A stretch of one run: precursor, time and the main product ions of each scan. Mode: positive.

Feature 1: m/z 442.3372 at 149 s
99.1260 (100.00)
100.1260 (48.80)
123.0351 (12.48)
138.9890 (11.04)
145.0710 (16.80)
184.8060 (8.36)
210.8860 (8.28)
247.1711 (11.73)
276.9230 (9.20)
316.3070 (8.58)
325.7670 (10.52)
352.1200 (14.95)
353.1711 (32.47)
362.2610 (10.28)
371.4460 (10.91)
372.1940 (12.40)
389.1320 (8.40)
400.3010 (11.54)

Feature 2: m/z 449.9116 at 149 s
72.9551 (26.42)
88.9100 (17.66)
91.0411 (18.98)
99.0260 (94.81)
149.8361 (19.65)
179.0981 (24.25)
206.9171 (21.13)
209.0041 (33.71)
211.0470 (100.00)
320.8340 (28.94)
323.1020 (16.54)
355.0540 (62.19)
362.6741 (23.49)
363.8161 (26.24)
368.7830 (36.10)
415.1441 (29.46)
429.1800 (15.22)
432.7170 (15.88)

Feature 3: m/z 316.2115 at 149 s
56.9270 (100.00)
80.9920 (33.86)
82.9230 (45.76)
87.0811 (28.19)
95.0230 (48.66)
121.0450 (44.81)
122.1260 (55.09)
139.0680 (42.55)
148.9980 (69.68)
150.0341 (48.92)
185.0650 (25.60)
204.0520 (75.59)
225.0691 (44.45)
226.1150 (24.96)
226.9970 (62.33)
257.1761 (29.09)
263.3040 (26.07)
270.1190 (26.59)

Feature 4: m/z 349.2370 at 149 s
56.9490 (46.04)
58.9171 (9.71)
70.9570 (7.39)
85.0521 (8.77)
94.9850 (6.52)
96.9750 (6.73)
98.9871 (17.11)
100.0891 (11.13)
119.1340 (9.27)
146.9830 (100.00)
148.9160 (26.51)
150.9590 (8.25)
208.9521 (7.09)
228.9281 (42.63)
231.2401 (7.17)
303.2660 (7.75)
331.4010 (11.96)
349.2420 (97.75)

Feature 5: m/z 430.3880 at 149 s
72.8940 (42.85)
91.0190 (44.46)
92.0290 (24.02)
99.0900 (100.00)
149.1410 (38.06)
166.9151 (16.61)
188.1510 (17.41)
203.2430 (39.77)
204.1550 (54.44)
205.0941 (43.36)
251.3150 (17.68)
265.3300 (16.99)
341.9491 (37.06)
344.0410 (25.02)
358.9380 (33.28)
359.7981 (84.33)
360.1340 (16.46)
413.0520 (16.92)

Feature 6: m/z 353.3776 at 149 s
54.9670 (9.80)
56.9960 (33.05)
71.0091 (11.24)
82.9690 (9.14)
85.0550 (14.24)
95.0960 (17.26)
99.0630 (100.00)
100.0430 (69.04)
102.1210 (8.25)
109.1130 (25.37)
125.0311 (14.73)
173.9860 (8.85)
203.1650 (9.91)
211.9330 (10.47)
223.0440 (8.42)
229.8270 (9.24)
230.2240 (15.07)
299.0240 (9.26)

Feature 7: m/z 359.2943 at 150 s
54.9111 (8.76)
99.0301 (100.00)
100.0230 (40.70)
177.1290 (3.66)
238.0470 (3.31)
270.1300 (19.71)

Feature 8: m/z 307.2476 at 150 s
56.9650 (10.84)
59.0000 (10.90)
99.0620 (23.66)
108.9440 (5.18)
110.9651 (7.15)
121.0220 (100.00)
145.0900 (9.64)
147.0780 (5.84)
158.9550 (6.52)
163.1070 (11.23)
164.0780 (5.06)
175.1091 (5.48)
191.1881 (8.66)
213.0741 (56.59)
246.8471 (7.52)
261.1340 (10.60)
288.8990 (7.28)
289.2851 (12.29)

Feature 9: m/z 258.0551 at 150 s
55.0150 (52.24)
56.9290 (69.47)
57.9490 (100.00)
68.9611 (47.07)
70.9571 (25.43)
82.9980 (35.13)
84.0050 (27.43)
109.1211 (24.64)
120.9721 (33.12)
131.9091 (26.52)
141.0470 (29.03)
149.0491 (44.80)
160.0280 (28.70)
201.9771 (28.00)
212.0871 (27.74)
223.0280 (68.26)
230.1271 (79.88)
239.7750 (34.42)

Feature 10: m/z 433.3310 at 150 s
56.9661 (52.39)
70.0391 (36.91)
84.8960 (35.96)
86.1150 (65.48)
97.0720 (29.64)
98.9890 (35.84)
135.9601 (33.62)
149.0881 (100.00)
150.0070 (45.73)
181.9581 (26.46)
197.2311 (28.74)
250.2770 (30.05)
252.0660 (47.80)
268.9760 (60.21)
338.2761 (86.13)
345.9970 (36.65)
368.2550 (30.27)
405.9930 (43.19)

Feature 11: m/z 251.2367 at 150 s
40.9220 (3.11)
56.9780 (11.85)
58.9351 (100.00)
95.1071 (15.23)
98.9461 (23.28)
120.1320 (6.56)
121.1511 (3.03)
123.0710 (3.48)
131.0250 (3.01)
137.0601 (3.20)
149.0851 (32.03)
152.9530 (9.65)
163.0340 (4.30)
177.1170 (3.58)
191.2201 (3.68)
228.2491 (3.00)
232.9180 (6.74)
233.2780 (7.14)

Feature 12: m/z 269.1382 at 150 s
54.9090 (25.95)
55.9611 (6.20)
56.9361 (14.61)
58.9510 (3.29)
71.0000 (15.69)
81.0750 (3.71)
88.0480 (5.23)
98.9560 (100.00)
99.9611 (44.78)
103.0211 (3.33)
116.9760 (4.14)
122.8521 (4.46)
131.1310 (3.04)
139.0210 (3.72)
158.0591 (12.10)
180.1200 (5.30)
234.9620 (6.55)
253.2311 (8.84)

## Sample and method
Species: Homo sapiens
Instrument: Orbitrap Eclipse
Method: MS/MS in quadrupole linear ion trap
Material: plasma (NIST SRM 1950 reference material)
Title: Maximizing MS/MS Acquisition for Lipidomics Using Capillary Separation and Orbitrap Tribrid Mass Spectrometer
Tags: lipidomics, nanoLC, tribrid instrument
